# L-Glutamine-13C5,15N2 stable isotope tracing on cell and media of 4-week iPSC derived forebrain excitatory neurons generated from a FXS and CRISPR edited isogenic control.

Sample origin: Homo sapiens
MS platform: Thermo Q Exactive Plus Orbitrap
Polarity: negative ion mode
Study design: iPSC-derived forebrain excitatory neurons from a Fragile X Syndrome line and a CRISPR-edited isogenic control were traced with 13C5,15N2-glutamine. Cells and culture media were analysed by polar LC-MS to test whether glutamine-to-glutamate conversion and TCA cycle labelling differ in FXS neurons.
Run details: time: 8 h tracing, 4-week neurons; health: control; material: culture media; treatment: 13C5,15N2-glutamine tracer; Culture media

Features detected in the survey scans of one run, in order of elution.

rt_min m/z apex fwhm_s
9.39 239.069 1.5e5 4
9.39 220.084 1.4e5 4
9.39 294.111 1.4e5 4
9.39 271.095 1.4e5 4
9.39 227.105 1.4e5 5
9.39 390.901 4.4e5 22
9.41 216.928 6.1e5 78
9.41 178.939 2.3e5 19
9.41 78.960 2.3e5 10
9.41 96.937 2.0e5 13
9.41 457.889 1.4e5 13
9.44 158.924 1.2e6 17
9.44 334.880 8.9e5 29
9.44 357.000 3.8e5 19
9.44 105.018 2.6e5 49
9.44 96.963 2.4e5 14
9.44 488.878 2.1e5 17
9.44 610.801 2.0e5 14
9.44 436.828 1.9e5 18
9.44 316.869 1.8e5 13
9.44 92.033 1.5e5 12
9.46 512.823 9.4e5 16
9.46 211.004 7.0e5 19
9.46 133.008 2.5e5 9
9.46 96.999 1.5e5 17
9.48 117.009 8.9e5 10
9.48 131.035 8.6e5 6
9.48 71.012 4.1e5 13
9.48 333.060 3.8e5 23
9.48 225.985 2.8e5 15
9.48 148.006 1.6e5 16
9.48 128.932 1.6e5 104
9.48 200.094 1.5e5 4
9.51 119.016 1.1e6 16
9.51 116.006 9.8e5 16
9.51 118.013 5.2e5 12
9.51 96.976 2.1e5 9
9.51 125.023 1.8e5 36
9.51 275.022 1.7e5 12
9.53 238.977 2.0e5 14
9.54 412.883 2.6e5 27
9.54 347.023 1.7e5 17
9.56 121.028 4.9e5 84
9.56 138.952 2.4e5 17
9.56 133.009 1.5e5 7
9.58 221.060 5.4e5 16
9.58 136.050 3.4e5 7
9.58 317.058 2.3e5 13
9.60 314.906 5.7e5 29
9.63 445.054 3.3e5 16
9.68 289.033 1.0e6 14
9.68 311.169 2.7e5 52
9.68 325.185 2.4e5 55
9.68 387.010 2.3e5 12
9.70 560.141 3.6e5 16
9.72 182.046 1.5e5 6
9.73 319.044 2.7e5 16
9.80 207.014 8.5e5 17
9.80 402.995 5.5e5 20
9.80 263.476 5.2e5 17
9.80 403.992 3.6e5 19
9.80 152.985 3.6e5 16
9.80 529.956 1.4e5 16
9.82 569.055 9.0e5 16
9.84 527.958 8.4e5 16
9.84 263.977 1.5e5 13
9.87 545.969 1.6e5 18
9.87 528.960 2.4e5 17
9.89 170.996 1.8e5 63
9.97 134.046 1.2e6 25
9.97 236.903 2.9e5 55
9.99 117.020 4.0e5 12
10.01 254.913 6.0e5 38
10.01 132.029 2.9e5 14
10.01 176.032 2.7e5 13
10.04 357.000 1.9e5 16
10.07 259.023 1.2e6 17
10.09 88.039 3.9e5 78
10.09 84.019 1.7e5 17
10.09 197.083 1.6e5 17
10.09 144.019 1.6e5 13
10.09 186.067 1.5e5 19
10.09 201.089 1.5e5 20
10.09 119.035 1.4e5 9
10.09 127.014 1.4e5 13
10.09 228.089 4.3e5 4
10.09 225.089 4.1e5 6
10.09 241.084 3.0e5 6
10.09 243.100 2.6e5 4
10.09 255.100 2.6e5 6
10.09 237.089 2.4e5 6
10.09 230.105 2.4e5 6
10.09 226.073 2.3e5 4
10.09 239.105 2.1e5 6
10.09 242.105 2.0e5 3
10.09 232.084 1.8e5 4
10.09 230.068 1.8e5 7
10.09 223.073 1.7e5 4
10.09 267.100 1.7e5 6
10.09 224.094 1.7e5 6
10.09 240.089 1.6e5 7
10.09 253.085 1.6e5 6
10.09 257.116 1.5e5 4
10.09 244.084 1.4e5 4
10.09 282.111 1.4e5 6
10.11 169.051 2.5e5 20
10.11 97.003 1.9e5 20
10.11 130.032 1.5e5 12
10.11 563.114 2.0e5 13
10.13 134.046 1.2e6 32
10.13 461.028 2.7e5 14
10.13 112.984 2.7e5 270
10.13 443.017 2.4e5 15
10.13 308.101 2.2e5 19
10.13 490.081 1.7e5 11
10.14 425.081 4.6e5 16
10.14 615.260 1.4e5 22
10.16 151.037 2.3e5 14
10.16 209.030 1.6e5 22
10.16 489.077 7.0e5 14
10.18 305.090 3.3e5 17
10.18 306.094 1.5e5 16
10.19 325.066 1.9e5 13
10.21 117.019 4.2e5 4
10.21 423.043 1.9e5 14
10.21 220.084 1.8e5 4
10.21 160.070 1.6e5 19
10.21 96.976 1.5e5 32
10.21 109.003 1.5e5 25
10.21 168.971 1.4e5 13
10.23 473.072 3.1e5 8
10.23 149.008 2.2e5 16
10.25 76.987 2.0e5 14
10.30 150.970 8.6e5 17
10.31 271.058 1.6e5 12
10.35 289.068 4.6e5 14
10.35 169.980 2.3e5 17
10.37 83.013 1.4e5 61
10.40 201.078 1.2e6 6
10.40 150.030 1.1e6 6
10.40 117.020 1.0e6 6
10.40 228.089 8.9e5 3
10.40 135.030 8.0e5 6
10.40 76.003 7.4e5 6
10.40 159.030 7.0e5 6
10.40 115.014 5.7e5 4
10.40 243.100 5.2e5 3
10.40 230.105 5.2e5 3
10.40 169.051 5.1e5 7
10.40 154.061 5.1e5 26
10.40 255.100 5.0e5 3
10.40 98.035 4.9e5 6
10.40 176.082 4.8e5 6
10.40 229.084 4.5e5 3
10.40 226.073 4.4e5 3
10.40 241.084 4.3e5 4
10.40 182.046 4.3e5 6
10.40 232.084 3.9e5 4
10.40 79.029 3.9e5 4
10.40 207.088 3.8e5 6
10.40 168.041 3.8e5 6
10.40 144.019 3.6e5 6
10.40 188.093 3.6e5 19
10.40 244.084 3.6e5 3
10.40 240.089 3.6e5 4
10.40 132.039 3.5e5 17
10.40 239.105 3.5e5 10
10.40 242.105 3.5e5 12
10.40 122.071 3.3e5 6
10.40 197.083 3.3e5 6
10.40 246.100 3.2e5 6
10.40 223.074 3.0e5 3
10.40 253.085 3.0e5 3
10.40 224.094 3.0e5 4
10.40 267.100 3.0e5 4
10.40 164.065 3.0e5 6
10.40 186.067 3.0e5 4
10.40 119.035 3.0e5 6
10.40 167.045 3.0e5 4
10.40 187.073 2.8e5 4
10.40 227.068 2.6e5 3
10.40 220.084 2.6e5 3
10.40 227.105 2.6e5 4
10.40 234.099 2.5e5 4
10.40 149.082 2.5e5 17
10.40 257.116 2.5e5 4
10.40 139.014 2.4e5 7
10.40 160.070 2.4e5 6
10.40 176.065 2.4e5 19
10.40 259.095 2.3e5 6
10.40 256.084 2.2e5 4
10.40 258.100 2.2e5 3
10.40 188.082 2.2e5 9
10.40 233.104 2.2e5 4
10.40 273.111 2.0e5 4
10.40 221.068 2.0e5 4
10.40 165.066 2.0e5 4
10.40 112.003 2.0e5 6
10.40 134.054 2.0e5 6
10.40 221.104 2.0e5 4
